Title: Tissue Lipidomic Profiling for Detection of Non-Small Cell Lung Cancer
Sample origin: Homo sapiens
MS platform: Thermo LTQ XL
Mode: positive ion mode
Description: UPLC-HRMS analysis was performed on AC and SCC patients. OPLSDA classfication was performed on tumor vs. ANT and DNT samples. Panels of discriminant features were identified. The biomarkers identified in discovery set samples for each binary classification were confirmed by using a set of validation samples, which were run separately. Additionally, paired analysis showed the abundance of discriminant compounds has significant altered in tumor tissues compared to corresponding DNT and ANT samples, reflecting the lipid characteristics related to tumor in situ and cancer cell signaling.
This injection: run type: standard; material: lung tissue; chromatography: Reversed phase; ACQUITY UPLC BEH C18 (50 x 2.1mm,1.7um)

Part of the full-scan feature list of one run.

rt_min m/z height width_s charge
6.39 153.091 1.0e5 15 -
6.39 527.159 9.9e4 16 -
6.39 155.107 9.8e4 16 -
6.39 746.646 9.5e4 16 -
6.39 320.288 9.4e4 9 -
6.39 172.170 8.9e4 25 -
6.39 162.103 8.1e4 11 -
6.41 380.337 1.4e5 79 -
6.41 123.092 1.2e5 20 -
6.41 328.285 1.2e5 48 -
6.41 474.285 1.1e5 22 -
6.41 548.162 1.1e5 5 -
6.41 116.071 1.0e5 33 -
6.41 190.050 9.9e4 47 -
6.41 146.092 8.7e4 8 -
6.43 283.263 1.3e5 19 -
6.43 322.319 1.1e5 12 -
6.43 530.348 1.0e5 9 -
6.43 155.070 1.0e5 14 -
6.43 285.335 8.1e4 16 -
6.45 127.087 1.1e5 34 -
6.45 256.227 1.0e5 16 -
6.45 453.167 8.3e4 8 -
6.47 337.329 1.2e5 52 -
6.47 152.082 1.1e5 18 -
6.47 117.066 1.0e5 8 -
6.47 295.227 1.0e5 16 -
6.49 209.096 1.4e5 95 -
6.49 467.194 9.5e4 13 -
6.49 142.086 9.5e4 8 -
6.49 167.082 8.6e4 13 -
6.49 435.328 8.0e4 14 -
6.51 325.113 1.4e5 225 -
6.51 448.304 1.1e5 12 -
6.51 144.066 9.9e4 18 -
6.51 570.458 9.7e4 7 -
6.51 183.092 9.3e4 12 -
6.53 293.990 1.6e5 95 -
6.53 621.557 1.3e5 13 -
6.53 350.326 1.3e5 144 -
